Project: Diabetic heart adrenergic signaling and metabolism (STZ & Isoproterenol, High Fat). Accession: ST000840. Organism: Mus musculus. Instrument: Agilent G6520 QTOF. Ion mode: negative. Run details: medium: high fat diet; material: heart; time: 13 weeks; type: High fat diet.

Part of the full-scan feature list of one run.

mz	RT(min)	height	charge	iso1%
833.500	10.86	1.2e3	1	54
176.974	10.88	1.7e3	-	-
421.211	10.88	9.5e2	-	-
405.140	10.89	1.2e3	-	-
878.557	10.89	1.1e3	1	53
160.052	10.91	2.3e3	-	-
420.079	10.91	1.2e3	-	-
392.838	10.91	9.6e2	-	-
829.482	10.91	8.7e2	-	-
233.032	10.91	8.0e2	-	-
864.543	10.93	1.0e3	-	-
784.461	10.93	8.9e2	1	79
304.053	10.94	1.6e3	-	-
315.110	10.94	1.5e3	-	-
282.238	10.94	9.8e2	-	-
1000.598	10.94	9.1e2	1	56
805.463	10.94	8.5e2	-	-
74.020	10.94	8.5e2	-	-
204.957	10.94	8.1e2	-	-
298.031	10.96	2.1e3	-	-
558.342	10.96	1.5e3	-	-
300.027	10.96	1.1e3	-	-
116.028	10.96	9.5e2	-	-
373.111	10.96	9.3e2	-	-
975.586	10.96	9.0e2	1	49
300.092	10.98	2.4e3	-	-
548.158	10.98	2.0e3	-	-
451.159	10.98	1.6e3	-	-
262.055	10.98	1.3e3	-	-
320.012	10.98	9.6e2	-	-
244.088	10.99	4.1e3	-	-
437.190	10.99	3.7e3	-	-
444.185	10.99	2.9e3	-	-
400.039	10.99	1.3e3	-	-
336.001	10.99	1.1e3	-	-
280.221	10.99	9.7e2	-	-
632.229	10.99	8.9e2	1	51
321.067	11.01	4.3e3	-	-
334.007	11.01	1.4e3	-	-
974.580	11.03	1.5e3	-	-
172.069	11.03	9.2e2	-	-
297.060	11.04	1.2e3	-	-
344.834	11.04	1.1e3	-	-
248.882	11.04	9.6e2	-	-
136.884	11.06	9.2e2	-	-
217.107	11.07	1.6e3	-	-
784.460	11.09	9.6e2	-	-
180.999	11.09	8.8e2	-	-
820.532	11.11	2.5e3	-	-
847.506	11.11	9.5e2	-	-
282.241	11.11	8.1e2	-	-
701.166	11.12	1.0e3	1	40
111.008	11.12	9.4e2	-	-
442.121	11.14	9.0e2	-	-
765.517	11.16	1.2e3	-	-
185.984	11.17	2.6e3	-	-
111.010	11.17	1.4e3	-	-
207.964	11.17	1.2e3	-	-
187.982	11.17	1.0e3	-	-
791.528	11.19	9.6e2	-	-
164.969	11.22	1.2e3	-	-
869.562	11.24	4.1e3	-	-
286.881	11.24	1.1e3	-	-
797.512	11.27	9.8e2	-	-
180.993	11.27	8.4e2	-	-
822.441	11.31	8.8e2	-	-
468.087	11.32	2.5e3	-	-
819.561	11.32	2.5e3	-	-
958.203	11.32	8.1e2	-	-
635.185	11.34	1.2e3	-	-
834.493	11.34	9.8e2	-	-
450.076	11.36	1.6e3	-	-
775.512	11.36	1.6e3	-	-
228.920	11.36	1.2e3	-	-
872.539	11.36	1.1e3	-	-
820.544	11.37	2.8e3	-	-
846.507	11.37	1.9e3	-	-
421.208	11.37	1.3e3	-	-
628.520	11.37	1.2e3	-	-
307.100	11.39	1.5e3	-	-
197.797	11.39	1.4e3	-	-
195.800	11.39	1.1e3	-	-
470.086	11.41	2.1e3	1	27
452.077	11.41	1.1e3	-	-
746.485	11.42	3.4e3	-	-
253.032	11.42	9.6e2	-	-
325.014	11.42	9.5e2	-	-
146.037	11.44	2.7e3	-	-
772.499	11.44	1.2e3	-	-
699.469	11.44	9.0e2	1	50
231.051	11.46	2.2e3	-	-
233.044	11.46	1.3e3	-	-
154.937	11.47	1.7e3	-	-
828.960	11.47	8.4e2	-	-
134.887	11.49	2.6e3	-	-
195.076	11.49	1.9e3	-	-
178.049	11.49	9.8e2	-	-
103.033	11.51	3.4e3	-	-
792.547	11.52	1.6e3	-	-
821.542	11.52	1.5e3	-	-
174.096	11.52	1.5e3	-	-
846.521	11.54	1.6e3	-	-
256.843	11.54	8.4e2	-	-
750.489	11.54	8.2e2	-	-
864.540	11.56	1.1e3	-	-
256.224	11.56	9.8e2	-	-
247.030	11.59	1.4e3	-	-
230.140	11.59	9.9e2	-	-
409.063	11.61	1.1e3	-	-
136.883	11.61	9.6e2	-	-
256.840	11.61	8.0e2	-	-
147.058	11.62	3.4e3	-	-
248.960	11.62	9.1e2	-	-
847.521	11.66	9.1e2	-	-
249.023	11.66	8.6e2	-	-
187.061	11.67	2.1e3	-	-
765.511	11.67	1.2e3	-	-
214.856	11.67	8.2e2	-	-
519.090	11.69	1.1e3	1	39
833.495	11.69	9.3e2	-	-
738.478	11.69	8.2e2	-	-
896.565	11.71	1.1e3	-	-
325.015	11.71	1.0e3	-	-
189.077	11.72	2.3e3	-	-
230.137	11.72	1.1e3	-	-
791.544	11.72	9.2e2	-	-
442.117	11.72	8.1e2	-	-
283.045	11.82	1.9e3	-	-
198.886	11.82	1.0e3	-	-
285.037	11.82	8.8e2	-	-
110.065	11.84	1.6e3	-	-
211.055	11.84	9.3e2	-	-
208.972	11.85	1.2e3	-	-
181.099	11.85	1.0e3	-	-
262.860	11.87	1.6e3	-	-
299.018	11.87	1.1e3	-	-
263.042	11.89	1.6e3	-	-
172.996	11.90	2.7e3	-	-
188.970	11.92	2.0e3	-	-
821.527	11.92	1.1e3	-	-
180.937	11.97	1.1e3	-	-
421.209	11.97	8.7e2	-	-
214.857	12.00	1.7e3	-	-
391.052	12.02	1.2e3	-	-
821.546	12.02	9.3e2	-	-
326.835	12.02	8.0e2	-	-
296.806	12.05	9.3e2	-	-
334.799	12.09	1.1e3	-	-
354.759	12.09	8.8e2	-	-
116.959	12.10	2.1e3	-	-
628.524	12.10	8.3e2	1	52
278.834	12.12	2.3e3	-	-
352.765	12.14	1.4e3	-	-
204.902	12.15	3.8e3	-	-
154.906	12.15	2.4e3	-	-
247.034	12.15	1.2e3	-	-
342.811	12.17	1.3e3	-	-
791.555	12.19	8.7e2	-	-
278.044	12.22	2.1e3	-	-
233.035	12.22	1.7e3	-	-
238.991	12.22	1.0e3	-	-
89.018	12.22	8.6e2	-	-
310.877	12.22	8.2e2	-	-
192.975	12.24	1.9e3	-	-
380.072	12.24	1.7e3	-	-
75.004	12.24	9.6e2	-	-
836.412	12.24	8.2e2	1	66
156.990	12.25	3.0e3	-	-
288.790	12.25	1.2e3	-	-
354.763	12.25	9.1e2	-	-
214.861	12.27	9.4e2	-	-
203.092	12.29	1.3e3	-	-
280.830	12.30	1.2e3	-	-
230.831	12.32	1.4e3	-	-
241.046	12.32	8.8e2	-	-
155.037	12.34	2.0e3	-	-
196.909	12.34	1.2e3	-	-
248.961	12.34	9.6e2	-	-
487.258	12.34	9.0e2	-	-
443.113	12.35	1.8e3	-	-
286.793	12.35	1.2e3	-	-
230.901	12.35	9.1e2	-	-
216.088	12.37	1.2e3	-	-
334.804	12.37	1.0e3	-	-
170.997	12.38	2.1e3	-	-
247.031	12.38	1.8e3	-	-
188.892	12.38	1.3e3	-	-
152.986	12.38	9.6e2	-	-
270.831	12.40	1.1e3	-	-
110.892	12.42	3.8e3	-	-
252.053	12.42	2.8e3	-	-
267.019	12.42	9.7e2	-	-
320.948	12.42	8.8e2	-	-
282.989	12.43	2.1e3	-	-
437.057	12.43	1.3e3	-	-
318.963	12.43	1.1e3	-	-
94.974	12.45	1.2e3	-	-
304.763	12.45	1.1e3	-	-
378.088	12.47	2.2e3	-	-
201.053	12.47	1.2e3	-	-
